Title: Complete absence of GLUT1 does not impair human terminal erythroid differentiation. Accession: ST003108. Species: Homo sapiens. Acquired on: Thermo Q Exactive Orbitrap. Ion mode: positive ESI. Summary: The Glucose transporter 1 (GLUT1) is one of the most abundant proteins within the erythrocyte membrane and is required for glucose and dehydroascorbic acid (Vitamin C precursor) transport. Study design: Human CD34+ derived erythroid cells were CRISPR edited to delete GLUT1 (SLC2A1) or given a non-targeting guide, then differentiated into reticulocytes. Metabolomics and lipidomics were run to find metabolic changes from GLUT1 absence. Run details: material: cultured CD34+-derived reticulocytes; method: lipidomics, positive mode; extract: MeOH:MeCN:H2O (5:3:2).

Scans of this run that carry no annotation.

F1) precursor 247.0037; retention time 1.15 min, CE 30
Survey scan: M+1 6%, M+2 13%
92.1033|65% 104.9928|100% 116.0653|21% 164.9297|32% 172.1462|23%

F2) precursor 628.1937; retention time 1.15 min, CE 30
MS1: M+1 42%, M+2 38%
92.1044|100% 96.0692|46% 355.0683|59% 439.4467|47% 603.7788|43%

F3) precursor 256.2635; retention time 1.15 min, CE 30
64.0677|27% 92.1044|38% 106.8478|34% 108.1363|36% 147.1074|30% 193.7811|31% 256.2626|100%

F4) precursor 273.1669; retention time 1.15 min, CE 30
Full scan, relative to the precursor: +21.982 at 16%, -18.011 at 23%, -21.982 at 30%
56.0221|20% 58.9848|15% 65.0050|18% 273.1659|100%

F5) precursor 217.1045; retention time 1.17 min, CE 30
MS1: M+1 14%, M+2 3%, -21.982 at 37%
75.9577|6% 101.0597|7% 102.9110|5% 133.9884|7% 152.1841|7% 194.0092|9% 217.1047|100%

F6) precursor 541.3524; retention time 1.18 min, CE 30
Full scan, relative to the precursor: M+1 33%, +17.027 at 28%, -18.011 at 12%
63.4001|89% 64.6105|79% 65.4745|77% 92.1017|99% 94.4424|87% 237.2977|100%

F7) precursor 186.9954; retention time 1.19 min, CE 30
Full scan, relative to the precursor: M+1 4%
55.0691|7% 92.1058|7% 104.9927|100% 140.9946|7%

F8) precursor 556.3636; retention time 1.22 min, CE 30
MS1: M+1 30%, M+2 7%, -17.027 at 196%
92.1005|97% 92.1055|100% 151.1131|43% 440.8545|51% 449.8483|50% 493.3302|60%

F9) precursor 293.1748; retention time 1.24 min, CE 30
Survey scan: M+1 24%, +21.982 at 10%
57.0706|16% 92.1035|21% 130.9492|10% 237.1138|13% 273.9002|10% 293.1736|100%

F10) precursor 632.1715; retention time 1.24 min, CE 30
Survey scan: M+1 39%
171.8849|56% 433.8914|67% 441.1006|63% 616.8002|72% 632.1687|100%

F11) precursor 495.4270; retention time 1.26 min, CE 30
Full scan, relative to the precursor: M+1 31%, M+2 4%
51.0192|24% 59.0612|100% 92.1014|53% 189.0870|35% 429.6626|35%

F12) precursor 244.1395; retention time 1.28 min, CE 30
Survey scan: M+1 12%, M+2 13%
82.9985|3% 101.0088|31% 101.9506|3% 119.0192|100% 124.0244|7% 137.0296|32% 142.0349|58% 143.0554|5% 160.0454|17% 161.0658|95% 179.0763|43% 184.0824|6%

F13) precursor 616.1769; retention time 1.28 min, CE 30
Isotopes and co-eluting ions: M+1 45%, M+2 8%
64.9472|21% 87.8613|24% 92.1015|34% 95.0919|26% 110.0645|24% 139.1676|24% 254.2415|29% 557.1595|42% 616.1741|100%

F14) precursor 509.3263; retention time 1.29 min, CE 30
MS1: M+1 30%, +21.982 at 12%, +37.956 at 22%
136.0617|47% 138.9433|45% 391.7278|44% 450.5296|58% 475.2197|53% 491.3174|100%

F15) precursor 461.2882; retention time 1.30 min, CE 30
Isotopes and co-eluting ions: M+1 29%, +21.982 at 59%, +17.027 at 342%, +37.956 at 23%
59.0612|40% 92.1013|100% 99.0158|37% 125.8982|37% 135.0804|77% 145.0748|38% 209.1173|81% 417.8227|35% 461.2863|84%

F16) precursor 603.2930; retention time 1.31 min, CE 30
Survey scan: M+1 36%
80.1138|81% 89.9765|86% 92.1017|100% 118.8772|75% 204.9260|99% 288.8667|91% 429.7436|91% 462.6547|94% 536.3859|88%

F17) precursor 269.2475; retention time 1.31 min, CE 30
81.0705|24% 84.0818|18% 88.9637|16% 92.1027|23% 104.9927|100% 120.1046|18% 220.9842|18%

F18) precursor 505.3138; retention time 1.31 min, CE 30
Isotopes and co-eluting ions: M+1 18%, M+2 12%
62.9802|78% 65.0624|67% 70.0705|68% 72.9990|76% 212.0762|100% 361.8879|94%

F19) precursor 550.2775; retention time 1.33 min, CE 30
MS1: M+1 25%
74.0824|82% 92.1030|100% 190.8300|96% 342.1117|90% 344.7795|93% 516.5359|85%

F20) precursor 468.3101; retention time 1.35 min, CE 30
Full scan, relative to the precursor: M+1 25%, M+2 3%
61.0641|16% 92.1050|45% 104.1074|82% 184.0731|100%

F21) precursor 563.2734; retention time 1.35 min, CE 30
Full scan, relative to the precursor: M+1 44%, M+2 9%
59.0612|42% 112.0560|7% 242.8524|7% 295.8203|7% 318.9113|7% 442.0916|8% 446.4311|8% 563.2657|100%

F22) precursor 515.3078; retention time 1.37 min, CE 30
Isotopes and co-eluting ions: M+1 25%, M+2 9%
58.8856|13% 59.0612|100% 67.5243|12% 79.5259|13% 80.4518|12% 91.5766|15% 92.1032|27% 123.0052|16% 140.4946|13% 363.6363|14%

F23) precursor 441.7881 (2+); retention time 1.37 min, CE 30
73.6313|5% 81.0706|6% 84.0811|8% 92.1028|17% 99.0450|6% 101.1268|7% 102.0918|100% 115.0386|6% 123.1172|36% 123.1248|7% 150.0740|6% 202.1077|30% 216.1220|32% 234.1788|8% 280.9113|7% 284.1851|12% 285.1835|7% 334.7288|51% 441.7868|28% 485.2861|14% 492.6750|8% 494.1769|7% 504.6971|7% 517.5762|7% 585.3724|8% 739.6102|7% 768.4632|7%

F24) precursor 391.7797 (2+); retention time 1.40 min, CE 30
67.6163|23% 69.4282|24% 74.0612|27% 76.4792|21% 90.0257|20% 90.9604|20% 92.1025|100% 102.0918|51% 116.1073|54% 131.2626|22% 137.3061|25% 149.0233|75% 162.6643|23% 166.8129|21% 256.1702|24% 391.7802|64% 675.2956|28%

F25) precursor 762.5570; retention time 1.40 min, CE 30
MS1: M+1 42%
89.0601|84% 208.0810|86% 421.9590|94% 686.9820|100%

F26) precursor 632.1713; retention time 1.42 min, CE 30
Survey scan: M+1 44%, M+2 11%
92.1029|55% 177.1985|42% 212.9818|44% 298.2870|44% 632.1651|100%

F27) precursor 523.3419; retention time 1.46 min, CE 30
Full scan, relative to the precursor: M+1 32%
59.0614|28% 92.1041|100% 117.9861|27% 200.8748|29% 269.8651|29% 339.2951|31%

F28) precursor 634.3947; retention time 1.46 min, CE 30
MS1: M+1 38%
71.0863|25% 85.0903|22% 89.0604|49% 92.1004|30% 259.1684|100% 289.7885|30% 511.4716|32%

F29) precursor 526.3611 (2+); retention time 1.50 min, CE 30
75.8991|11% 92.1036|14% 102.0916|100% 123.1170|19% 135.0802|28% 202.1051|13% 209.1171|72% 236.1536|12% 240.5350|12% 251.1635|28% 334.7273|15% 336.4953|12% 385.2707|15% 411.9024|13% 526.3570|44% 830.7449|13% 855.9811|13% 868.5392|15% 961.2504|13%

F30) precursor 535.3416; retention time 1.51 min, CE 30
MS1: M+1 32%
59.9785|14% 110.0068|20% 312.8878|18% 367.1544|100% 388.3116|21%

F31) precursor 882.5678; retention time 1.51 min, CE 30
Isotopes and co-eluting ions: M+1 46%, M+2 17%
70.1812|52% 73.2435|42% 85.6595|54% 92.1043|100% 213.6327|47% 216.2898|57% 239.4890|50% 245.3719|50% 253.2008|49%

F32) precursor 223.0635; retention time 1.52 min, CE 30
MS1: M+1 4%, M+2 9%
65.0919|25% 71.0321|27% 92.1020|54% 98.9757|28% 121.1010|30% 149.0235|96% 182.1972|34% 223.0638|100%

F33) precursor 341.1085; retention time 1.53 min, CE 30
59.0611|5% 92.1023|19% 95.0865|6% 173.0957|7% 233.9093|5% 267.1244|6% 281.0520|13% 299.0609|100%

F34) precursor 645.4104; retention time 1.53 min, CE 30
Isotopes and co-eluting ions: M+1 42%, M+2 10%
59.0612|100% 82.0082|42% 136.9660|45% 152.9085|37% 282.8004|59% 361.2038|44% 578.0916|42% 579.8468|46% 633.2494|47%

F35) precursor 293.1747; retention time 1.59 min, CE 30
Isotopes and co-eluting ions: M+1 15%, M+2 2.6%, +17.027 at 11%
82.9543|11% 92.1024|19% 161.8119|10% 181.0490|12% 209.1170|15% 237.1122|32% 293.1735|100%

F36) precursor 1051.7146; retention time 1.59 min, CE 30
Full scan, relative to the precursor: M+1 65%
76.0112|61% 91.9827|63% 92.1047|100% 103.8630|75% 195.0715|78% 248.7449|68% 488.1404|90% 588.2162|77% 764.7426|70%

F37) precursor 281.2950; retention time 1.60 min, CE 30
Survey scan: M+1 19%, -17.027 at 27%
92.1025|1% 281.2948|100%

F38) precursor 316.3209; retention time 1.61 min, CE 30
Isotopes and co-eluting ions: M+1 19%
64.3669|6% 70.8684|6% 75.2856|6% 75.8036|6% 92.1025|20% 316.3195|100%

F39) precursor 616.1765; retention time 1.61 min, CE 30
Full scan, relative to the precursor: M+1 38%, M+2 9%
92.1010|34% 128.8498|26% 197.1554|26% 216.8974|28% 240.2650|25% 448.7557|31% 616.1729|100%

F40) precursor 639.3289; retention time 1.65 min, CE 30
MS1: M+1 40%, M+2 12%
74.0580|24% 92.1045|79% 94.8704|21% 365.0465|29% 555.7299|28% 639.3221|100%
